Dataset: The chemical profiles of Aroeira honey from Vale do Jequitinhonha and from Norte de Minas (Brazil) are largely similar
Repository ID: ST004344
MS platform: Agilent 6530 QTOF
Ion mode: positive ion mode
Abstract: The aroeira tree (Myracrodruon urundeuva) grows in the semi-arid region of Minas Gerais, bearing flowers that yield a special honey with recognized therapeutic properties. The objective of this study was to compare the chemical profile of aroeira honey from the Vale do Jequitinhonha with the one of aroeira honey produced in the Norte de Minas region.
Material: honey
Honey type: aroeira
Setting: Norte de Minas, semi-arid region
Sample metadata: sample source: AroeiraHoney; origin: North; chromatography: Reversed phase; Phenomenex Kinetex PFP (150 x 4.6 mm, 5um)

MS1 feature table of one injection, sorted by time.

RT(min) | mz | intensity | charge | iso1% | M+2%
10.43 | 119.084 | 2.7e3 | - | - | -
10.43 | 151.111 | 1.9e3 | - | - | -
10.43 | 353.302 | 1.2e3 | - | - | -
10.43 | 266.114 | 1.2e3 | - | - | -
10.44 | 284.221 | 4.1e3 | 1 | 26 | -
10.44 | 141.957 | 1.7e3 | - | - | -
10.44 | 321.094 | 1.7e3 | - | - | -
10.44 | 249.109 | 1.6e3 | - | - | -
10.44 | 122.967 | 1.3e3 | - | - | -
10.44 | 352.169 | 1.3e3 | - | - | -
10.44 | 373.143 | 1.2e3 | - | - | -
10.45 | 356.176 | 2.6e3 | - | - | -
10.45 | 227.123 | 2.3e3 | - | - | -
10.45 | 185.070 | 1.8e3 | - | - | -
10.45 | 225.109 | 1.3e3 | - | - | -
10.45 | 161.057 | 1.1e3 | - | - | -
10.45 | 235.027 | 1.1e3 | - | - | -
10.46 | 387.131 | 2.0e3 | - | - | -
10.46 | 497.190 | 2.0e3 | - | - | -
10.46 | 503.305 | 1.8e3 | - | - | -
10.46 | 520.332 | 1.7e3 | - | - | -
10.46 | 167.064 | 1.4e3 | - | - | -
10.46 | 211.006 | 1.4e3 | - | - | -
10.46 | 111.085 | 1.2e3 | - | - | -
10.46 | 150.125 | 1.1e3 | - | - | -
10.47 | 351.167 | 3.3e3 | - | - | -
10.47 | 343.171 | 3.1e3 | 1 | 29 | -
10.47 | 371.154 | 2.5e3 | - | - | -
10.47 | 200.058 | 2.4e3 | - | - | -
10.47 | 273.100 | 2.3e3 | - | - | -
10.47 | 124.990 | 2.2e3 | - | - | -
10.47 | 315.154 | 1.9e3 | - | - | -
10.47 | 313.170 | 1.8e3 | - | - | -
10.47 | 229.015 | 1.7e3 | - | - | -
10.47 | 407.224 | 1.6e3 | - | - | -
10.47 | 287.106 | 1.6e3 | - | - | -
10.47 | 503.201 | 1.3e3 | - | - | -
10.47 | 151.073 | 1.2e3 | - | - | -
10.47 | 341.149 | 1.1e3 | - | - | -
10.47 | 162.111 | 1.1e3 | - | - | -
10.48 | 123.115 | 5.2e3 | - | - | -
10.48 | 189.126 | 4.0e3 | - | - | -
10.48 | 195.031 | 2.6e3 | - | - | -
10.48 | 371.158 | 2.2e3 | - | - | -
10.48 | 213.064 | 2.2e3 | - | - | -
10.48 | 291.110 | 1.9e3 | - | - | -
10.48 | 293.096 | 1.8e3 | - | - | -
10.48 | 219.059 | 1.6e3 | - | - | -
10.48 | 139.005 | 1.5e3 | - | - | -
10.48 | 328.142 | 1.4e3 | - | - | -
10.48 | 353.152 | 1.3e3 | - | - | -
10.48 | 303.109 | 1.1e3 | - | - | -
10.49 | 263.126 | 2.5e3 | - | - | -
10.49 | 312.166 | 2.1e3 | - | - | -
10.49 | 225.145 | 1.3e3 | - | - | -
10.49 | 159.081 | 1.1e3 | - | - | -
10.49 | 139.074 | 1.1e3 | - | - | -
10.49 | 373.149 | 1.6e3 | - | - | -
10.49 | 388.130 | 1.3e3 | - | - | -
10.49 | 241.039 | 1.1e3 | - | - | -
10.50 | 138.089 | 1.9e3 | - | - | -
10.50 | 351.131 | 1.6e3 | - | - | -
10.50 | 312.160 | 1.4e3 | - | - | -
10.51 | 393.108 | 1.9e3 | - | - | -
10.52 | 111.043 | 1.6e3 | - | - | -
10.53 | 374.194 | 2.9e3 | 1 | 36 | -
10.53 | 209.151 | 2.9e3 | - | - | -
10.53 | 377.216 | 1.3e3 | - | - | -
10.54 | 125.095 | 2.3e3 | - | - | -
10.54 | 197.116 | 1.5e3 | - | - | -
10.54 | 303.140 | 1.4e3 | - | - | -
10.54 | 191.143 | 1.1e3 | - | - | -
10.54 | 355.127 | 3.0e3 | - | - | -
10.54 | 209.153 | 2.4e3 | - | - | -
10.54 | 249.145 | 2.0e3 | - | - | -
10.54 | 131.084 | 1.6e3 | - | - | -
10.54 | 249.107 | 1.5e3 | - | - | -
10.54 | 126.967 | 1.3e3 | - | - | -
10.54 | 377.209 | 1.3e3 | - | - | -
10.54 | 181.051 | 1.2e3 | - | - | -
10.54 | 369.150 | 1.1e3 | - | - | -
10.55 | 487.211 | 1.6e3 | - | - | -
10.55 | 167.106 | 1.2e3 | - | - | -
10.56 | 365.102 | 1.2e3 | - | - | -
10.56 | 127.070 | 1.2e3 | - | - | -
10.56 | 135.114 | 1.1e3 | - | - | -
10.56 | 441.804 | 1.1e3 | - | - | -
10.57 | 197.048 | 3.2e3 | - | - | -
10.57 | 199.062 | 2.5e3 | - | - | -
10.57 | 323.136 | 1.9e3 | - | - | -
10.57 | 311.105 | 1.8e3 | - | - | -
10.57 | 303.173 | 1.5e3 | - | - | -
10.57 | 376.131 | 1.4e3 | - | - | -
10.58 | 179.140 | 2.7e3 | - | - | -
10.58 | 303.178 | 1.9e3 | - | - | -
10.58 | 311.101 | 1.7e3 | - | - | -
10.58 | 201.121 | 1.5e3 | - | - | -
10.58 | 127.037 | 1.2e3 | - | - | -
10.59 | 217.104 | 2.2e3 | - | - | -
10.59 | 376.125 | 1.4e3 | - | - | -
10.59 | 240.088 | 1.3e3 | - | - | -
10.59 | 245.079 | 1.2e3 | - | - | -
10.59 | 167.034 | 1.1e3 | - | - | -
10.60 | 369.144 | 1.8e3 | - | - | -
10.60 | 281.090 | 4.0e3 | - | - | -
10.60 | 173.079 | 2.8e3 | - | - | -
10.60 | 267.112 | 2.4e3 | - | - | -
10.60 | 100.932 | 1.6e3 | - | - | -
10.60 | 307.108 | 1.1e3 | - | - | -
10.61 | 213.040 | 2.0e3 | - | - | -
10.61 | 116.973 | 1.6e3 | - | - | -
10.61 | 349.182 | 1.1e3 | - | - | -
10.62 | 194.079 | 1.5e3 | - | - | -
10.62 | 183.095 | 1.1e3 | - | - | -
10.63 | 251.123 | 5.0e3 | 1 | 17 | -
10.63 | 240.992 | 2.7e3 | - | - | -
10.63 | 293.126 | 1.9e3 | - | - | -
10.63 | 123.042 | 1.5e3 | - | - | -
10.64 | 167.067 | 5.2e3 | - | - | -
10.64 | 417.084 | 3.8e3 | - | - | -
10.64 | 363.119 | 3.0e3 | - | - | -
10.64 | 269.074 | 2.5e3 | - | - | -
10.64 | 391.079 | 2.3e3 | - | - | -
10.64 | 266.992 | 1.9e3 | - | - | -
10.64 | 175.002 | 1.8e3 | - | - | -
10.64 | 133.099 | 1.7e3 | - | - | -
10.64 | 298.949 | 1.4e3 | - | - | -
10.64 | 258.962 | 1.4e3 | - | - | -
10.64 | 150.124 | 1.3e3 | - | - | -
10.64 | 302.994 | 1.3e3 | - | - | -
10.64 | 377.167 | 1.1e3 | - | - | -
10.64 | 340.162 | 1.1e3 | - | - | -
10.65 | 177.020 | 3.9e3 | - | - | -
10.65 | 401.104 | 2.6e3 | - | - | -
10.65 | 256.964 | 2.0e3 | - | - | -
10.65 | 106.038 | 1.8e3 | - | - | -
10.65 | 483.172 | 1.7e3 | - | - | -
10.65 | 460.273 | 1.6e3 | - | - | -
10.65 | 225.013 | 1.4e3 | - | - | -
10.65 | 150.089 | 1.2e3 | - | - | -
10.65 | 519.146 | 1.1e3 | - | - | -
10.65 | 173.076 | 2.3e3 | - | - | -
10.65 | 110.066 | 1.9e3 | - | - | -
10.65 | 407.135 | 1.4e3 | - | - | -
10.65 | 220.987 | 1.4e3 | - | - | -
10.65 | 193.122 | 1.2e3 | - | - | -
10.66 | 210.124 | 1.8e3 | - | - | -
10.66 | 280.094 | 1.5e3 | - | - | -
10.66 | 327.139 | 1.4e3 | - | - | -
10.67 | 345.151 | 2.4e3 | - | - | -
10.67 | 369.061 | 1.1e3 | - | - | -
10.68 | 133.095 | 1.2e3 | - | - | -
10.69 | 120.078 | 2.7e3 | - | - | -
10.69 | 517.223 | 2.4e3 | - | - | -
10.69 | 126.964 | 1.2e3 | - | - | -
10.70 | 213.065 | 1.1e3 | - | - | -
10.70 | 263.087 | 3.2e3 | - | - | -
10.70 | 547.198 | 1.4e3 | - | - | -
10.70 | 245.075 | 1.2e3 | - | - | -
10.71 | 135.041 | 4.9e3 | 1 | 17 | -
10.71 | 135.076 | 2.7e3 | - | - | -
10.71 | 126.945 | 1.6e3 | - | - | -
10.71 | 107.046 | 1.6e3 | - | - | -
10.71 | 564.359 | 1.5e3 | - | - | -
10.71 | 303.142 | 1.4e3 | - | - | -
10.71 | 415.088 | 1.3e3 | - | - | -
10.71 | 421.155 | 1.3e3 | - | - | -
10.72 | 134.068 | 2.8e3 | - | - | -
10.72 | 453.081 | 2.7e3 | 1 | 24 | -
10.72 | 123.078 | 2.6e3 | - | - | -
10.72 | 324.131 | 2.3e3 | - | - | -
10.72 | 379.099 | 2.0e3 | - | - | -
10.72 | 386.143 | 1.9e3 | - | - | -
10.72 | 103.051 | 1.7e3 | - | - | -
10.72 | 118.038 | 1.7e3 | - | - | -
10.72 | 351.128 | 1.7e3 | - | - | -
10.72 | 174.090 | 1.7e3 | - | - | -
10.72 | 109.009 | 1.7e3 | - | - | -
10.72 | 441.294 | 1.6e3 | - | - | -
10.72 | 296.147 | 1.5e3 | - | - | -
10.72 | 250.998 | 1.3e3 | - | - | -
10.72 | 257.017 | 1.1e3 | - | - | -
10.73 | 151.072 | 4.8e3 | - | - | -
10.73 | 179.067 | 3.1e3 | - | - | -
10.73 | 329.168 | 2.6e3 | 1 | 26 | -
10.73 | 371.161 | 2.4e3 | - | - | -
10.73 | 119.046 | 2.3e3 | - | - | -
10.73 | 220.092 | 1.8e3 | - | - | -
10.73 | 627.173 | 1.8e3 | - | - | -
10.73 | 297.238 | 1.8e3 | - | - | -
10.73 | 221.089 | 1.7e3 | - | - | -
10.73 | 190.047 | 1.6e3 | - | - | -
10.73 | 333.000 | 1.6e3 | - | - | -
10.73 | 120.052 | 1.5e3 | - | - | -
10.73 | 345.182 | 1.5e3 | - | - | -
10.73 | 255.081 | 1.3e3 | - | - | -
10.73 | 447.071 | 1.2e3 | - | - | -
10.73 | 217.013 | 1.2e3 | - | - | -
10.73 | 292.987 | 1.1e3 | - | - | -
10.74 | 265.052 | 4.0e3 | - | - | -
10.74 | 220.093 | 2.6e3 | - | - | -
10.74 | 161.057 | 2.6e3 | - | - | -
10.74 | 240.941 | 2.3e3 | - | - | -
10.74 | 393.295 | 2.3e3 | 1 | 42 | -
10.74 | 210.121 | 2.1e3 | - | - | -
10.74 | 286.975 | 1.8e3 | - | - | -
10.74 | 108.053 | 1.6e3 | - | - | -
10.74 | 387.151 | 1.6e3 | - | - | -
10.74 | 515.150 | 1.4e3 | - | - | -
10.74 | 279.156 | 1.3e3 | - | - | -
10.75 | 105.067 | 3.1e3 | - | - | -
10.75 | 414.267 | 2.2e3 | - | - | -
10.76 | 371.164 | 3.4e3 | - | - | -
10.76 | 240.936 | 2.0e3 | - | - | -
10.76 | 148.073 | 1.5e3 | - | - | -
10.76 | 287.142 | 1.3e3 | - | - | -
10.76 | 373.179 | 3.0e3 | - | - | -
10.76 | 189.062 | 2.8e3 | - | - | -
10.76 | 239.120 | 1.2e3 | - | - | -
10.76 | 583.290 | 1.2e3 | - | - | -
10.76 | 211.025 | 1.1e3 | - | - | -
10.77 | 158.056 | 5.1e3 | - | - | -
10.77 | 176.068 | 3.5e3 | - | - | -
10.77 | 198.048 | 2.6e3 | - | - | -
10.77 | 280.093 | 1.5e3 | - | - | -
10.77 | 316.135 | 1.3e3 | - | - | -
10.77 | 943.992 | 1.1e3 | - | - | -
10.78 | 158.057 | 4.2e3 | - | - | -
10.78 | 371.122 | 2.6e3 | - | - | -
10.78 | 214.014 | 2.2e3 | - | - | -
10.78 | 346.125 | 1.8e3 | - | - | -
10.78 | 401.159 | 1.8e3 | - | - | -
10.78 | 162.108 | 1.2e3 | - | - | -
10.78 | 312.133 | 1.1e3 | - | - | -
10.79 | 121.048 | 4.7e3 | - | - | -
10.79 | 165.051 | 3.4e3 | - | - | -
10.79 | 260.019 | 1.9e3 | - | - | -
10.79 | 285.121 | 1.9e3 | - | - | -
10.80 | 223.092 | 1.8e3 | - | - | -
10.80 | 151.072 | 1.5e3 | - | - | -
10.80 | 249.136 | 1.3e3 | - | - | -
10.80 | 244.120 | 1.2e3 | - | - | -
10.80 | 312.128 | 1.1e3 | - | - | -
10.81 | 501.181 | 1.1e3 | - | - | -
10.81 | 265.102 | 2.6e3 | - | - | -
10.81 | 201.120 | 1.4e3 | - | - | -
10.81 | 303.145 | 1.3e3 | - | - | -
10.81 | 353.300 | 1.1e3 | - | - | -
10.82 | 150.088 | 3.8e3 | - | - | -
10.82 | 196.095 | 1.5e3 | - | - | -
10.83 | 347.200 | 3.4e3 | 1 | 28 | -
10.83 | 260.085 | 1.4e3 | - | - | -
10.83 | 308.087 | 1.3e3 | - | - | -
10.83 | 282.083 | 1.2e3 | - | - | -
10.83 | 145.098 | 1.2e3 | - | - | -
10.83 | 127.068 | 1.2e3 | - | - | -
10.83 | 192.095 | 1.2e3 | - | - | -
10.84 | 177.124 | 3.2e3 | - | - | -
10.84 | 135.113 | 3.0e3 | - | - | -
10.84 | 118.915 | 2.0e3 | - | - | -
10.84 | 265.020 | 1.7e3 | - | - | -
10.84 | 138.096 | 1.2e3 | - | - | -
10.84 | 188.066 | 1.1e3 | - | - | -
10.85 | 163.109 | 3.2e3 | - | - | -
10.85 | 307.082 | 2.9e3 | - | - | -
10.85 | 139.072 | 2.6e3 | - | - | -
10.85 | 181.119 | 2.2e3 | - | - | -
10.85 | 261.119 | 1.7e3 | - | - | -
10.85 | 195.132 | 1.7e3 | - | - | -
10.85 | 291.108 | 1.2e3 | - | - | -
10.85 | 159.113 | 1.2e3 | - | - | -
10.85 | 216.976 | 1.1e3 | - | - | -
10.86 | 187.107 | 2.1e3 | - | - | -
10.86 | 271.111 | 2.1e3 | - | - | -
10.86 | 195.136 | 1.8e3 | - | - | -
10.86 | 109.025 | 1.7e3 | - | - | -
10.86 | 441.798 | 1.4e3 | - | - | -
10.86 | 308.084 | 1.3e3 | - | - | -
10.87 | 111.078 | 4.3e3 | - | - | -
10.87 | 145.073 | 2.2e3 | - | - | -
10.87 | 119.082 | 1.8e3 | - | - | -
10.87 | 217.045 | 1.6e3 | - | - | -
10.87 | 401.114 | 1.6e3 | - | - | -
10.87 | 409.086 | 1.5e3 | - | - | -
10.87 | 271.147 | 1.5e3 | - | - | -
10.87 | 167.064 | 1.3e3 | - | - | -
10.87 | 153.088 | 1.1e3 | - | - | -
10.87 | 267.109 | 3.6e3 | - | - | -
10.87 | 149.055 | 2.4e3 | - | - | -
10.87 | 331.142 | 1.6e3 | - | - | -
10.87 | 356.112 | 1.5e3 | - | - | -
10.87 | 135.038 | 1.1e3 | - | - | -
10.87 | 297.120 | 1.1e3 | - | - | -
10.88 | 137.093 | 2.5e3 | - | - | -
10.88 | 278.079 | 1.5e3 | - | - | -
10.88 | 137.961 | 1.2e3 | - | - | -
10.88 | 244.123 | 1.2e3 | - | - | -
10.89 | 365.112 | 4.4e3 | - | - | -
10.89 | 372.215 | 1.8e3 | 1 | 37 | -
10.89 | 229.131 | 1.5e3 | - | - | -
10.89 | 167.028 | 1.2e3 | - | - | -
10.89 | 323.137 | 1.1e3 | - | - | -
10.89 | 167.105 | 1.1e3 | - | - | -
10.89 | 147.078 | 1.1e3 | - | - | -
10.90 | 275.135 | 2.7e3 | 1 | 17 | -
10.90 | 381.146 | 2.3e3 | - | - | -
10.90 | 253.103 | 1.8e3 | - | - | -
10.90 | 391.282 | 1.8e3 | - | - | -
10.90 | 282.122 | 1.6e3 | - | - | -
10.90 | 110.066 | 1.4e3 | - | - | -
10.90 | 122.127 | 1.1e3 | - | - | -
10.91 | 175.003 | 3.2e3 | - | - | -
10.91 | 428.102 | 1.4e3 | - | - | -
10.91 | 257.066 | 1.2e3 | - | - | -
10.91 | 136.110 | 1.2e3 | - | - | -
10.92 | 121.061 | 4.7e3 | - | - | -
10.92 | 333.152 | 3.1e3 | - | - | -
10.92 | 439.182 | 3.0e3 | 1 | 41 | -
10.92 | 352.208 | 2.4e3 | - | - | -
10.92 | 167.102 | 2.2e3 | - | - | -
10.92 | 195.096 | 1.7e3 | - | - | -
10.92 | 241.136 | 1.2e3 | - | - | -
10.92 | 263.083 | 1.1e3 | - | - | -
10.92 | 253.100 | 1.6e3 | - | - | -
10.92 | 186.145 | 1.4e3 | - | - | -
10.92 | 116.928 | 1.2e3 | - | - | -
10.92 | 277.100 | 1.2e3 | - | - | -
10.93 | 241.105 | 1.6e3 | - | - | -
10.93 | 399.144 | 1.5e3 | - | - | -
10.94 | 425.169 | 1.5e3 | - | - | -
10.94 | 334.153 | 1.1e3 | - | - | -
10.94 | 348.087 | 1.1e3 | - | - | -
10.95 | 369.151 | 3.1e3 | 1 | 32 | -
10.95 | 318.161 | 2.2e3 | - | - | -
10.95 | 372.212 | 2.1e3 | - | - | -
10.95 | 399.140 | 2.0e3 | - | - | -
10.95 | 133.922 | 1.6e3 | - | - | -
10.95 | 407.124 | 1.5e3 | - | - | -
10.95 | 363.165 | 1.5e3 | - | - | -
10.95 | 545.177 | 1.2e3 | - | - | -
10.95 | 104.104 | 1.2e3 | - | - | -
10.95 | 281.065 | 1.2e3 | - | - | -
10.96 | 613.338 | 5.1e3 | 1 | 33 | -
10.96 | 427.097 | 4.7e3 | - | - | -
10.96 | 327.141 | 2.6e3 | 1 | 36 | -
10.96 | 401.173 | 2.0e3 | - | - | -
10.96 | 221.042 | 1.3e3 | - | - | -
10.96 | 262.104 | 1.2e3 | - | - | -
10.97 | 349.100 | 3.0e3 | - | - | -
10.97 | 149.052 | 2.1e3 | - | - | -
10.97 | 284.125 | 2.0e3 | - | - | -
10.97 | 309.125 | 1.5e3 | - | - | -
10.97 | 159.078 | 1.2e3 | - | - | -
10.97 | 326.146 | 2.5e3 | - | - | -
10.97 | 389.149 | 2.2e3 | 1 | 38 | -
10.97 | 409.087 | 1.8e3 | - | - | -
10.97 | 301.189 | 1.6e3 | - | - | -
10.97 | 239.120 | 1.3e3 | - | - | -
10.97 | 377.041 | 1.2e3 | - | - | -
10.98 | 325.099 | 4.1e3 | 1 | 19 | -
10.98 | 365.097 | 3.1e3 | - | - | -
10.98 | 245.113 | 2.8e3 | - | - | -
10.98 | 256.104 | 2.7e3 | - | - | -
10.98 | 293.124 | 2.3e3 | 1 | 31 | -
10.98 | 344.132 | 2.2e3 | - | - | -
10.98 | 376.080 | 2.2e3 | - | - | -
10.98 | 233.114 | 2.2e3 | - | - | -
10.98 | 205.082 | 1.9e3 | - | - | -
10.98 | 345.145 | 1.8e3 | - | - | -
10.98 | 282.108 | 1.6e3 | - | - | -
10.98 | 283.111 | 1.6e3 | - | - | -
10.98 | 331.107 | 1.4e3 | - | - | -
10.98 | 388.164 | 1.2e3 | - | - | -
10.98 | 177.085 | 1.1e3 | - | - | -
10.99 | 371.164 | 4.3e3 | - | - | -
10.99 | 325.102 | 4.0e3 | 1 | 20 | -
10.99 | 317.153 | 2.4e3 | - | - | -
10.99 | 217.044 | 2.2e3 | - | - | -
10.99 | 360.108 | 2.0e3 | - | - | -
10.99 | 203.103 | 1.9e3 | - | - | -
10.99 | 193.046 | 1.5e3 | - | - | -
10.99 | 201.117 | 1.4e3 | - | - | -
10.99 | 234.146 | 1.4e3 | - | - | -
10.99 | 295.184 | 1.2e3 | - | - | -
10.99 | 241.067 | 1.1e3 | - | - | -
10.99 | 207.029 | 1.1e3 | - | - | -
10.99 | 261.118 | 1.1e3 | - | - | -
11.00 | 373.179 | 1.7e3 | - | - | -
11.00 | 135.077 | 1.6e3 | - | - | -
11.00 | 241.064 | 1.6e3 | - | - | -
11.00 | 449.788 | 1.4e3 | - | - | -
11.00 | 245.073 | 1.3e3 | - | - | -
11.00 | 257.094 | 1.3e3 | - | - | -
11.00 | 227.102 | 1.2e3 | - | - | -
11.01 | 391.281 | 1.6e3 | - | - | -
11.01 | 475.322 | 1.5e3 | - | - | -
11.01 | 453.339 | 1.2e3 | - | - | -
11.01 | 223.126 | 1.1e3 | - | - | -
11.02 | 321.127 | 4.3e3 | 1 | 24 | -
11.02 | 187.083 | 3.2e3 | - | - | -
